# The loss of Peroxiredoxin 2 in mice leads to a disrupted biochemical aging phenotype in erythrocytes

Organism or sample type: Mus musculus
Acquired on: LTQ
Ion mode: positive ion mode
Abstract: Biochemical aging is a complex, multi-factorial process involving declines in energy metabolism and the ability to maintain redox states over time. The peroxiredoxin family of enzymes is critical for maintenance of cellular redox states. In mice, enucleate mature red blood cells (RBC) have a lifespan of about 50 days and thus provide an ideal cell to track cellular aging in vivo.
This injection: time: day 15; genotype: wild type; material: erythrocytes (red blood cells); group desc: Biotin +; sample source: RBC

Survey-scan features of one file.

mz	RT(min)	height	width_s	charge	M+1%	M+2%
132.1	1.52	4.3e5	2	1	16	-
126.1	1.55	1.4e5	2	-	-	-
169.1	1.61	1.2e5	3	-	-	-
182.1	1.65	1.1e5	2	-	-	-
168.1	1.67	1.2e5	9	-	-	-
100.1	1.68	8.3e4	2	-	-	-
174.1	1.86	2.5e7	2	1	9	1
347.0	1.86	8.3e5	2	1	24	3
346.2	1.86	3.1e5	2	-	-	-
234.0	1.86	8.0e4	3	-	-	-
172.3	1.87	1.4e5	2	-	-	-
247.1	1.87	1.9e5	2	1	15	-
166.1	1.88	1.7e5	2	-	-	-
100.1	1.90	1.4e5	2	-	-	-
195.1	1.94	1.1e5	22	-	-	-
225.9	1.99	1.7e5	2	1	14	-
212.0	1.99	1.2e5	9	-	-	-
231.1	1.99	8.2e4	2	-	-	-
220.1	2.04	1.3e5	2	1	12	-
129.1	2.18	1.1e5	2	-	-	-
146.0	2.18	7.9e4	2	-	-	-
210.1	2.22	1.7e7	2	1	13	2
418.9	2.22	1.1e6	2	1	27	5
209.1	2.23	1.3e6	3	-	-	-
418.2	2.23	2.3e5	2	-	-	-
298.1	2.25	8.9e4	2	1	23	-
270.0	2.27	1.8e5	2	1	16	-
240.0	2.30	1.1e5	5	-	-	-
130.2	2.30	9.2e5	8	1	11	-
124.1	2.43	1.0e5	45	-	-	-
114.1	2.49	4.9e5	2	1	11	4
314.0	2.51	1.7e5	2	1	18	5
195.9	2.57	1.7e5	65	-	-	-
198.0	2.57	1.2e5	2	-	-	-
197.0	2.58	3.1e5	2	-	-	-
192.1	2.60	9.3e4	2	1	23	-
169.1	2.60	4.2e6	2	-	-	-
186.0	2.60	2.4e6	2	-	-	-
170.1	2.60	1.0e6	2	1	15	-
186.9	2.60	6.2e5	2	1	14	-
191.1	2.60	3.2e5	2	-	-	-
358.9	2.60	2.4e5	2	-	-	-
336.7	2.60	1.3e5	2	-	-	-
359.9	2.60	1.2e5	2	1	25	8
168.2	2.61	9.0e5	2	-	-	-
352.8	2.61	1.3e5	2	1	26	16
201.9	2.62	2.7e6	2	1	10	-
201.2	2.62	7.3e5	3	-	-	-
385.1	2.62	4.0e5	2	-	-	-
457.1	2.62	2.9e5	3	1	49	18
185.1	2.63	1.0e7	2	-	-	-
368.8	2.63	2.9e6	2	1	19	4
368.0	2.63	8.3e5	2	-	-	-
385.6	2.63	4.6e5	2	1	29	6
207.1	2.63	4.5e5	2	1	14	-
390.9	2.63	4.0e5	2	1	25	6
605.9	2.63	9.5e4	2	1	50	26
358.1	2.69	1.6e5	2	1	15	4
195.8	2.70	1.3e5	6	-	-	-
402.8	2.73	1.1e5	2	-	-	-
200.1	2.74	5.5e7	2	1	11	-
202.0	2.74	1.7e7	2	1	9	1
398.7	2.74	1.3e6	2	1	26	-
400.7	2.74	9.1e5	2	-	-	-
593.6	2.75	1.0e5	2	-	-	-
388.2	2.85	8.3e4	2	1	16	-
402.1	2.86	1.2e5	2	1	20	4
244.0	2.95	1.1e7	2	1	12	-
246.0	2.95	1.0e7	2	1	10	1
488.5	2.95	2.5e5	2	1	23	-
490.6	2.95	1.2e5	2	1	18	-
486.6	2.95	9.9e4	2	-	-	-
197.1	2.99	1.9e5	2	-	-	-
124.1	2.99	9.6e4	26	-	-	-
214.0	2.99	8.2e4	2	-	-	-
195.9	2.99	2.4e5	9	-	-	-
446.1	3.00	1.0e5	2	1	21	6
299.1	3.11	6.7e5	2	1	17	12
234.0	3.18	5.0e6	2	1	11	2
239.1	3.18	4.8e5	2	1	14	-
454.8	3.18	4.1e5	2	1	16	4
449.6	3.18	2.7e5	2	1	14	2
217.1	3.18	1.7e6	2	1	11	2
139.1	3.18	1.7e5	3	1	15	-
275.9	3.18	8.5e4	2	1	28	-
442.0	3.24	1.0e5	2	1	32	13
327.1	3.26	3.5e5	2	1	18	14
173.0	3.40	1.4e5	3	-	-	-
151.1	3.41	1.9e6	2	1	18	-
150.2	3.41	2.2e5	3	-	-	-
166.1	3.54	9.7e4	3	-	-	-
199.0	3.55	4.9e6	2	1	15	2
204.1	3.55	4.7e5	2	1	18	-
446.9	3.55	1.0e5	3	-	-	-
424.2	3.55	8.2e4	2	-	-	-
181.1	3.55	7.7e6	2	-	-	-
182.1	3.55	2.1e6	2	1	15	3
203.1	3.55	1.5e6	3	-	-	-
360.7	3.55	3.3e5	2	-	-	-
361.8	3.55	1.4e5	2	1	26	-
445.9	3.55	1.2e5	3	-	-	-
315.2	3.55	8.4e4	2	-	-	-
595.0	3.55	8.0e4	2	-	-	-
197.9	3.56	1.8e7	2	-	-	-
180.2	3.56	1.1e6	2	-	-	-
377.6	3.56	7.0e5	2	1	39	10
135.1	3.56	6.8e5	5	-	-	-
376.5	3.56	1.9e5	2	-	-	-
136.2	3.56	1.8e5	4	-	-	-
382.8	3.56	1.7e5	2	-	-	-
359.8	3.56	9.9e4	1	-	-	-
579.0	3.56	9.4e4	2	-	-	-
314.6	3.56	8.6e4	2	-	-	-
376.1	3.57	1.2e5	3	-	-	-
239.9	3.57	1.1e5	2	-	-	-
179.2	3.57	9.0e4	3	-	-	-
202.1	3.58	1.6e5	3	-	-	-
173.0	3.64	1.4e5	83	-	-	-
190.0	3.64	8.2e4	2	-	-	-
315.9	3.78	8.8e4	2	1	22	-
150.1	3.79	1.5e6	3	-	-	-
151.1	3.79	5.6e5	7	-	-	-
167.0	3.79	2.3e5	2	-	-	-
172.1	3.79	1.3e5	2	-	-	-
149.1	3.80	1.5e5	3	-	-	-
378.0	3.81	1.6e5	2	-	-	-
377.0	3.81	1.4e5	2	-	-	-
124.1	3.83	8.3e4	71	-	-	-
229.1	3.85	8.9e4	2	-	-	-
361.1	3.92	1.6e5	2	1	18	6
206.1	3.92	1.4e5	2	-	-	-
319.9	3.95	1.3e5	2	-	-	-
320.9	3.95	8.4e4	2	1	25	-
318.9	3.96	2.6e5	2	-	-	-
288.2	3.96	1.8e5	2	1	24	-
324.2	3.96	1.2e5	2	-	-	-
302.1	3.96	1.1e5	2	-	-	-
301.2	3.96	1.0e5	2	-	-	-
190.1	3.98	8.2e4	5	-	-	-
211.9	4.19	1.7e6	2	1	22	4
195.1	4.19	2.9e5	3	-	-	-
254.0	4.19	1.4e5	2	1	29	-
217.1	4.19	1.2e5	2	-	-	-
278.2	4.23	1.0e7	2	1	21	2
470.1	4.52	1.0e5	2	1	22	8
268.0	4.57	9.5e4	2	-	-	-
226.0	4.58	8.5e5	2	-	-	-
227.0	4.58	2.4e5	2	1	21	-
225.4	4.58	2.2e5	2	-	-	-
209.1	4.58	1.6e5	2	-	-	-
231.1	4.58	1.1e5	2	-	-	-
394.4	4.59	9.1e4	15	-	-	-
514.1	4.59	1.4e5	2	1	22	16
390.0	4.59	9.0e4	2	-	-	-
331.9	4.62	2.8e5	2	-	-	-
333.0	4.62	1.1e5	2	1	21	28
330.9	4.63	5.2e5	2	-	-	-
314.2	4.63	2.3e5	2	-	-	-
268.2	4.63	1.6e5	2	-	-	-
330.0	4.63	1.3e5	2	-	-	-
336.2	4.63	1.3e5	2	-	-	-
315.1	4.63	1.1e5	2	-	-	-
269.2	4.63	8.4e4	2	-	-	-
615.2	4.67	1.6e5	2	1	47	-
223.0	4.68	3.2e5	2	1	22	-
567.7	4.71	1.1e5	2	1	46	-
577.5	4.72	1.1e5	2	1	40	19
576.5	4.72	9.3e4	2	-	-	-
585.3	4.73	1.1e5	2	-	-	-
594.2	4.74	1.4e5	2	-	-	-
595.1	4.74	9.4e4	2	1	56	-
603.0	4.74	1.6e5	2	1	56	-
484.2	4.74	9.8e4	2	1	22	-
749.3	4.74	8.1e4	2	-	-	-
611.8	4.75	2.1e5	2	-	-	-
612.7	4.75	1.5e5	2	-	-	-
613.7	4.75	1.2e5	2	-	-	-
489.3	4.75	1.2e5	2	1	34	11
622.4	4.75	9.1e4	3	-	-	-
603.7	4.75	9.0e4	3	-	-	-
604.9	4.75	8.7e4	2	-	-	-
620.7	4.76	2.6e5	2	1	51	-
771.1	4.76	8.2e4	2	1	68	-
629.4	4.77	2.4e5	2	1	65	-
528.2	4.77	1.1e5	2	1	47	15
638.2	4.77	2.4e5	2	-	-	-
639.1	4.77	2.2e5	2	1	60	12
535.8	4.77	1.5e5	2	1	35	-
634.7	4.77	1.4e5	1	1	32	-
647.0	4.78	2.4e5	2	-	-	-
648.0	4.78	2.1e5	2	-	-	-
649.0	4.78	1.7e5	2	-	-	-
542.2	4.78	1.5e5	2	-	-	-
543.0	4.78	1.1e5	2	-	-	-
643.4	4.78	1.0e5	2	-	-	-
188.1	4.78	8.2e4	2	-	-	-
543.9	4.78	8.0e4	2	1	54	-
655.8	4.79	3.9e5	2	1	58	-
557.9	4.79	3.2e5	2	1	29	-
550.4	4.79	1.9e5	1	1	55	23
549.5	4.79	1.8e5	2	-	-	-
652.4	4.79	1.1e5	2	1	44	-
826.3	4.79	1.1e5	3	1	74	-
158.2	4.79	1.0e5	2	-	-	-
171.1	4.79	9.3e4	3	-	-	-
661.0	4.79	8.4e4	2	-	-	-
664.8	4.79	3.6e5	2	1	34	-
674.4	4.79	3.5e5	2	1	50	19
564.3	4.79	3.0e5	2	-	-	-
557.0	4.79	2.5e5	2	-	-	-
669.9	4.79	1.2e5	2	-	-	-
837.2	4.79	1.0e5	2	-	-	-
663.1	4.79	1.0e5	2	1	65	-
662.2	4.79	8.6e4	3	-	-	-
671.1	4.79	8.2e4	2	-	-	-
683.1	4.80	3.8e5	2	1	53	19
682.2	4.80	3.2e5	2	-	-	-
673.5	4.80	3.0e5	3	-	-	-
571.6	4.80	2.9e5	2	-	-	-
572.4	4.80	2.6e5	2	-	-	-
678.8	4.80	1.8e5	2	-	-	-
838.4	4.80	1.2e5	2	-	-	-
849.3	4.80	1.1e5	2	-	-	-
848.2	4.80	1.0e5	2	-	-	-
561.6	4.80	9.9e4	1	-	-	-
671.9	4.80	9.7e4	2	-	-	-
668.6	4.80	9.4e4	2	-	-	-
579.0	4.81	4.3e5	2	-	-	-
691.0	4.81	3.6e5	2	-	-	-
691.9	4.81	2.9e5	2	1	68	-
579.7	4.81	2.8e5	2	-	-	-
580.6	4.81	2.1e5	2	1	40	-
573.2	4.81	1.7e5	2	-	-	-
256.0	4.81	1.7e5	2	1	22	-
244.2	4.81	1.3e5	2	-	-	-
689.6	4.81	9.4e4	2	-	-	-
860.4	4.81	8.2e4	1	-	-	-
677.4	4.81	8.2e4	3	-	-	-
593.6	4.81	4.1e5	2	-	-	-
586.3	4.81	3.8e5	2	-	-	-
699.9	4.81	3.5e5	2	-	-	-
587.2	4.81	3.4e5	2	1	47	26
700.8	4.81	3.2e5	2	1	61	-
705.2	4.81	1.8e5	2	1	31	-
683.9	4.81	1.4e5	3	1	51	-
583.4	4.81	1.4e5	2	-	-	-
694.8	4.81	1.1e5	2	-	-	-
686.2	4.81	1.1e5	2	-	-	-
870.2	4.81	8.5e4	2	1	66	-
616.3	4.82	2.5e6	2	1	36	10
601.7	4.82	4.3e5	2	-	-	-
601.0	4.82	3.9e5	2	-	-	-
717.5	4.82	3.8e5	2	1	73	-
708.6	4.82	3.2e5	2	-	-	-
709.6	4.82	2.9e5	2	-	-	-
614.3	4.82	2.4e5	2	-	-	-
710.5	4.82	2.1e5	2	-	-	-
714.0	4.82	1.6e5	2	1	44	-
881.3	4.82	1.2e5	2	-	-	-
698.2	4.82	1.1e5	2	-	-	-
590.6	4.82	1.1e5	4	-	-	-
591.4	4.82	9.7e4	2	-	-	-
584.0	4.82	9.7e4	2	-	-	-
576.3	4.82	9.6e4	2	-	-	-
448.2	4.82	8.5e4	2	-	-	-
592.3	4.82	7.9e4	3	-	-	-
609.1	4.82	5.0e5	1	1	34	-
608.4	4.82	4.7e5	2	-	-	-
735.2	4.82	4.0e5	2	1	75	-
726.4	4.82	3.6e5	2	-	-	-
727.3	4.82	3.6e5	2	1	70	-
719.3	4.82	2.3e5	2	1	51	-
598.3	4.82	1.8e5	2	-	-	-
903.2	4.82	1.5e5	2	1	62	-
596.7	4.82	1.4e5	3	-	-	-
914.3	4.82	1.1e5	2	-	-	-
603.3	4.82	9.8e4	2	1	61	-
725.0	4.82	9.6e4	3	-	-	-
623.0	4.83	4.6e5	2	1	49	-
743.9	4.83	3.2e5	2	-	-	-
745.0	4.83	2.4e5	2	1	39	-
612.7	4.83	1.7e5	2	-	-	-
731.7	4.83	1.7e5	2	-	-	-
733.6	4.83	1.6e5	3	-	-	-
611.5	4.83	1.5e5	2	-	-	-
740.4	4.83	1.4e5	2	-	-	-
755.6	4.83	1.0e5	2	-	-	-
394.5	4.83	9.9e4	9	-	-	-
607.5	4.83	9.3e4	2	-	-	-
537.3	4.83	7.9e4	1	-	-	-
637.7	4.84	5.3e5	2	1	55	23
630.4	4.84	4.4e5	2	-	-	-
761.5	4.84	3.1e5	2	-	-	-
762.5	4.84	3.0e5	2	1	47	-
753.6	4.84	2.8e5	2	-	-	-
752.6	4.84	2.5e5	2	-	-	-
634.8	4.84	2.2e5	2	1	28	-
632.0	4.84	2.2e5	2	1	56	-
620.2	4.84	1.5e5	3	-	-	-
550.0	4.84	1.5e5	2	1	26	-
625.7	4.84	1.3e5	2	-	-	-
628.4	4.84	1.2e5	2	-	-	-
556.2	4.84	1.2e5	2	-	-	-
749.2	4.84	1.2e5	2	-	-	-
549.2	4.84	9.7e4	2	-	-	-
228.2	4.84	9.2e4	2	-	-	-
640.1	4.84	8.8e4	3	-	-	-
739.1	4.84	8.0e4	2	-	-	-
645.0	4.84	3.4e5	2	-	-	-
646.1	4.84	3.2e5	2	-	-	-
770.3	4.84	3.1e5	2	1	72	-
562.3	4.84	2.3e5	2	-	-	-
780.1	4.84	1.9e5	1	1	52	-
642.1	4.84	1.5e5	2	-	-	-
568.0	4.84	1.5e5	2	-	-	-
568.7	4.84	1.4e5	2	-	-	-
640.9	4.84	1.1e5	2	-	-	-
775.6	4.84	1.1e5	1	1	51	-
627.4	4.84	9.4e4	2	-	-	-
543.3	4.84	9.1e4	2	-	-	-
652.4	4.85	3.3e5	2	-	-	-
667.0	4.85	3.0e5	1	-	-	-
659.7	4.85	2.6e5	2	-	-	-
660.4	4.85	2.2e5	2	-	-	-
668.7	4.85	2.1e5	1	-	-	-
779.1	4.85	2.0e5	2	-	-	-
574.4	4.85	1.8e5	2	-	-	-
650.3	4.85	1.5e5	4	1	60	-
789.8	4.85	1.5e5	1	1	69	-
805.6	4.85	1.4e5	2	1	64	-
788.9	4.85	1.4e5	1	-	-	-
810.9	4.85	1.3e5	2	1	76	-
654.7	4.85	1.3e5	1	-	-	-
772.6	4.85	1.2e5	3	-	-	-
658.7	4.85	1.1e5	2	-	-	-
802.2	4.85	1.1e5	1	1	42	-
672.9	4.85	1.0e5	1	-	-	-
665.8	4.85	9.5e4	3	-	-	-
655.6	4.85	9.5e4	2	-	-	-
648.3	4.85	9.1e4	3	1	65	-
566.6	4.85	8.6e4	1	-	-	-
784.6	4.85	8.5e4	2	-	-	-
664.2	4.85	8.3e4	3	-	-	-
826.6	4.85	8.0e4	4	-	-	-
667.8	4.86	2.3e5	1	-	-	-
581.2	4.86	2.0e5	2	-	-	-
681.8	4.86	1.8e5	2	1	60	-
674.3	4.86	1.8e5	2	-	-	-
582.1	4.86	1.8e5	2	-	-	-
675.9	4.86	1.6e5	4	-	-	-
688.9	4.86	1.5e5	2	-	-	-
690.6	4.86	1.5e5	2	1	48	-
587.4	4.86	1.4e5	2	-	-	-
683.3	4.86	1.1e5	3	-	-	-
575.0	4.86	1.0e5	3	-	-	-
796.8	4.86	9.4e4	2	-	-	-
578.2	4.86	8.9e4	2	-	-	-
815.7	4.86	8.2e4	2	-	-	-
832.0	4.86	8.0e4	2	-	-	-
606.4	4.86	1.8e5	2	1	59	-
689.7	4.86	1.8e5	2	-	-	-
593.2	4.86	1.6e5	2	-	-	-
696.2	4.86	1.4e5	1	-	-	-
594.7	4.86	1.3e5	2	-	-	-
600.9	4.86	1.2e5	2	-	-	-
833.2	4.86	1.2e5	2	1	33	-
588.7	4.86	9.1e4	2	-	-	-
612.2	4.87	1.8e5	2	-	-	-
599.5	4.87	1.3e5	2	-	-	-
618.5	4.87	1.3e5	2	-	-	-
625.1	4.87	1.2e5	3	-	-	-
711.8	4.87	1.0e5	2	-	-	-
619.5	4.87	9.4e4	2	-	-	-
290.3	4.88	1.2e5	2	-	-	-
186.2	4.90	2.9e5	2	-	-	-
200.9	4.91	8.2e4	30	-	-	-
225.2	4.92	1.6e5	2	-	-	-
288.3	4.94	2.3e5	1	1	19	-
344.3	4.94	9.5e4	2	-	-	-
304.2	4.94	8.3e4	2	-	-	-
547.3	4.95	9.7e4	2	1	26	-
377.3	4.95	8.3e4	3	1	28	-
346.1	4.97	8.8e4	2	-	-	-
347.0	4.97	8.3e4	2	-	-	-
810.8	5.02	1.1e5	2	1	52	11
248.0	5.03	2.2e5	2	1	21	19
231.1	5.03	1.2e5	2	-	-	-
332.3	5.04	1.2e5	2	-	-	-
292.0	5.05	5.4e5	2	1	21	-
297.2	5.05	2.5e5	2	1	24	-
316.3	5.05	1.5e5	2	1	17	-
202.1	5.05	9.2e4	5	-	-	-
232.1	5.07	3.0e5	2	1	18	-
264.0	5.07	2.4e5	2	1	16	-
269.2	5.07	1.7e5	2	1	27	-
300.2	5.07	1.6e5	2	1	28	-
215.1	5.07	1.4e5	2	-	-	-
285.9	5.08	1.5e5	2	1	20	-
234.0	5.08	1.3e5	3	-	-	-
291.2	5.08	8.5e4	2	-	-	-
